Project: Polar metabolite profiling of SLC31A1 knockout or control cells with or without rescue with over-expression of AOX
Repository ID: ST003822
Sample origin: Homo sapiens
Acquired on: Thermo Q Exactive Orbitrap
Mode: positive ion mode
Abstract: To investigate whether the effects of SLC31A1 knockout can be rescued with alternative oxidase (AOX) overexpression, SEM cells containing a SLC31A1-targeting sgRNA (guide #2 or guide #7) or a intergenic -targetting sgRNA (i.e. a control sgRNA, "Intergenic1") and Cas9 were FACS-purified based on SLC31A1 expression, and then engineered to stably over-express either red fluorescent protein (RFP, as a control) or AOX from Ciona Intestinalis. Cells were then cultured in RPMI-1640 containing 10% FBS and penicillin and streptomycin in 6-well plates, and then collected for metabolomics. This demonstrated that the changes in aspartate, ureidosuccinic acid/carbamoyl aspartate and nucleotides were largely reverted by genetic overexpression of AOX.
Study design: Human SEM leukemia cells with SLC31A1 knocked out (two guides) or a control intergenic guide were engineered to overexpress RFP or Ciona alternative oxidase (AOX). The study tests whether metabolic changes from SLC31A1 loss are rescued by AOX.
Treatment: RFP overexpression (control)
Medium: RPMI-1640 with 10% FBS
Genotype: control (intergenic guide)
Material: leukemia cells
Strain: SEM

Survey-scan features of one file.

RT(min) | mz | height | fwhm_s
18.32 | 630.781 | 2.4e5 | 12
18.32 | 794.798 | 6.6e4 | 13
18.32 | 458.874 | 6.3e4 | 9
18.32 | 182.077 | 3.7e4 | 7
18.35 | 736.746 | 1.5e5 | 13
18.35 | 730.738 | 1.3e5 | 12
18.35 | 144.881 | 1.2e5 | 18
18.35 | 226.180 | 1.1e5 | 105
18.35 | 668.739 | 9.8e4 | 12
18.35 | 938.721 | 8.7e4 | 11
18.35 | 792.735 | 8.3e4 | 12
18.35 | 203.223 | 7.2e4 | 27
18.35 | 332.894 | 6.8e4 | 9
18.35 | 420.854 | 6.4e4 | 9
18.35 | 752.715 | 5.6e4 | 40
18.35 | 960.697 | 5.5e4 | 9
18.35 | 157.134 | 5.5e4 | 107
18.35 | 136.022 | 5.4e4 | 107
18.35 | 174.076 | 5.0e4 | 108
18.35 | 314.890 | 4.8e4 | 20
18.37 | 518.786 | 3.0e5 | 17
18.37 | 584.757 | 2.7e5 | 15
18.37 | 686.771 | 2.1e5 | 11
18.37 | 518.812 | 2.1e5 | 24
18.37 | 562.774 | 1.5e5 | 14
18.37 | 624.772 | 1.5e5 | 14
18.37 | 708.753 | 1.4e5 | 12
18.37 | 690.716 | 1.3e5 | 12
18.37 | 136.062 | 1.2e5 | 117
18.37 | 748.769 | 1.2e5 | 17
18.37 | 624.746 | 9.5e4 | 15
18.37 | 480.791 | 9.1e4 | 27
18.37 | 171.138 | 8.8e4 | 108
18.37 | 374.891 | 8.7e4 | 14
18.37 | 854.734 | 8.5e4 | 14
18.37 | 916.738 | 7.2e4 | 15
18.37 | 642.810 | 7.1e4 | 24
18.37 | 814.719 | 5.9e4 | 8
18.37 | 270.900 | 5.9e4 | 14
18.37 | 726.790 | 5.9e4 | 15
